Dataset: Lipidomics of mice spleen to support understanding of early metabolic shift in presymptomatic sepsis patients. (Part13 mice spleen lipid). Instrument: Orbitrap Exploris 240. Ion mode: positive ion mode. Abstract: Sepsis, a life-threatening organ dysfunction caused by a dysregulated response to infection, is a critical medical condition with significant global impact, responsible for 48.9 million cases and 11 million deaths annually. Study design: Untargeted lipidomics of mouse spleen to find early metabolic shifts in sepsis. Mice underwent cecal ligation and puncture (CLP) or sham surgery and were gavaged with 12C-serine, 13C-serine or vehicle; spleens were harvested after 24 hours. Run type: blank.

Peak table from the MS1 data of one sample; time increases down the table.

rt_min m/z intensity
18.82 759.673 9.9e4
18.82 832.607 9.8e4
18.82 628.464 6.8e4
18.83 875.319 6.1e4
18.83 804.086 5.6e4
18.84 424.897 5.1e4
18.85 687.508 1.0e5
18.85 776.574 7.8e4
18.85 579.361 5.7e4
18.85 788.578 5.6e4
18.85 406.389 4.9e4
18.86 1020.698 8.8e4
18.86 898.667 7.5e4
18.86 809.593 7.5e4
18.86 830.610 6.3e4
18.86 798.926 6.1e4
18.86 808.594 5.5e4
18.86 819.278 5.3e4
18.86 281.904 4.9e4
18.86 500.379 4.8e4
18.88 856.305 1.2e5
18.88 779.248 1.1e5
18.88 666.688 5.4e4
18.89 784.574 7.5e4
18.89 993.743 7.1e4
18.89 565.855 5.9e4
18.89 225.043 5.1e4
18.90 406.121 1.0e5
18.90 734.528 8.5e4
18.90 474.380 8.5e4
18.90 719.538 6.3e4
18.90 508.457 5.6e4
18.90 727.535 5.0e4
18.91 357.147 9.6e4
18.91 818.596 9.5e4
18.91 856.637 8.1e4
18.91 956.708 7.2e4
18.91 762.561 6.9e4
18.91 848.629 6.8e4
18.91 439.382 6.7e4
18.91 1100.812 5.8e4
18.91 906.260 5.1e4
18.92 850.627 6.9e4
18.92 815.597 6.6e4
18.92 855.970 6.2e4
18.92 726.532 5.9e4
18.92 251.185 5.4e4
18.93 1007.725 1.1e5
18.93 772.570 8.4e4
18.93 543.842 7.1e4
18.93 825.603 6.6e4
18.93 953.582 6.2e4
18.93 723.582 6.0e4
18.93 788.681 5.8e4
18.93 485.388 5.7e4
18.93 205.086 4.9e4
18.94 624.138 8.4e4
18.94 965.714 7.7e4
18.95 847.620 8.1e4
18.95 799.585 7.1e4
18.95 469.393 5.4e4
18.95 537.167 5.4e4
18.95 730.872 5.1e4
18.98 810.603 1.6e5
18.98 557.348 5.9e4
18.98 686.202 5.5e4
18.98 1188.379 5.0e4
18.99 659.481 8.7e4
18.99 403.353 7.8e4
18.99 991.734 6.2e4
18.99 607.960 6.0e4
18.99 497.424 5.5e4
18.99 1080.794 5.5e4
18.99 732.447 5.4e4
18.99 529.414 4.9e4
19.00 1006.721 1.2e5
19.00 891.648 5.9e4
19.00 852.250 5.7e4
19.00 779.242 5.5e4
19.01 745.548 1.1e5
19.01 801.586 8.9e4
19.01 775.565 8.0e4
19.01 972.390 6.3e4
19.01 508.457 5.6e4
19.01 556.174 5.3e4
19.02 514.395 1.4e5
19.02 775.689 8.0e4
19.02 894.662 7.4e4
19.02 220.003 6.6e4
19.02 800.716 6.6e4
19.02 953.375 6.1e4
19.02 529.332 5.5e4
19.02 541.451 5.2e4
19.02 599.454 4.9e4
19.03 571.461 8.6e4
19.03 672.527 6.5e4
19.03 717.523 6.4e4
19.03 571.429 6.1e4
19.03 914.677 5.8e4
19.03 570.423 5.7e4
19.03 237.083 4.9e4
19.03 226.180 4.9e4
19.03 585.477 4.8e4
19.04 778.584 1.0e5
19.04 607.458 9.0e4
19.04 728.534 6.1e4
19.05 521.829 7.8e4
19.05 788.578 6.2e4
19.05 653.408 5.4e4
19.05 658.477 5.2e4
19.06 796.582 7.4e4
19.06 714.527 7.3e4
19.06 806.595 6.9e4
19.06 1101.814 6.8e4
19.06 956.708 6.5e4
19.06 762.895 4.8e4
19.07 338.342 1.7e5
19.07 287.200 1.1e5
19.07 371.163 1.0e5
19.07 782.582 9.9e4
19.07 762.560 7.4e4
19.07 1014.751 7.0e4
19.07 895.336 6.2e4
19.07 780.571 5.8e4
19.07 363.311 5.2e4
19.08 818.595 1.0e5
19.08 1043.774 7.5e4
19.08 1008.731 6.8e4
19.08 645.498 5.6e4
19.08 953.582 4.8e4
19.10 811.604 1.0e5
19.10 549.416 9.9e4
19.10 835.618 9.2e4
19.10 834.615 8.2e4
19.10 847.618 6.8e4
19.10 604.791 6.7e4
19.10 585.109 4.8e4
19.12 895.000 9.5e4
19.12 757.557 8.9e4
19.12 661.495 7.6e4
19.12 298.347 6.5e4
19.12 682.515 6.1e4
19.12 743.678 5.7e4
19.12 508.457 5.6e4
19.13 730.534 1.1e5
19.13 760.545 8.2e4
19.13 741.549 7.5e4
19.13 798.927 5.5e4
19.13 735.875 5.4e4
19.14 636.980 7.6e4
19.14 820.601 6.0e4
19.15 743.545 8.3e4
19.15 894.664 7.4e4
19.15 1091.744 5.8e4
19.15 673.414 5.5e4
19.15 569.420 5.5e4
19.15 744.654 5.4e4
19.15 232.092 5.3e4
19.15 611.628 4.8e4
19.16 897.666 1.2e5
19.16 820.500 1.1e5
19.16 721.207 9.5e4
19.16 1043.773 7.8e4
19.16 257.197 7.0e4
19.16 779.579 6.9e4
19.16 832.240 6.5e4
19.16 828.607 5.8e4
19.16 491.309 5.6e4
19.16 953.377 5.5e4
19.16 956.709 5.4e4
19.16 934.030 5.0e4
19.17 656.494 7.4e4
19.17 477.301 6.8e4
19.17 380.337 6.5e4
19.17 516.374 5.7e4
19.17 529.332 5.1e4
19.17 643.819 5.0e4
19.17 342.192 5.0e4
19.17 624.236 5.0e4
19.18 855.971 7.7e4
19.18 742.674 6.9e4
19.18 573.359 5.8e4
19.18 797.081 5.6e4
19.18 559.425 5.2e4
19.19 740.222 1.3e5
19.19 832.608 9.1e4
19.19 1043.273 8.1e4
19.19 439.382 6.7e4
19.19 875.318 6.3e4
19.19 890.652 5.0e4
19.20 955.707 1.1e5
19.20 776.574 1.0e5
19.20 769.566 9.1e4
19.20 992.072 7.5e4
19.20 537.167 5.5e4
19.20 369.429 4.9e4
19.22 623.804 7.3e4
19.22 834.226 6.3e4
19.22 746.259 5.5e4
19.22 291.253 4.9e4
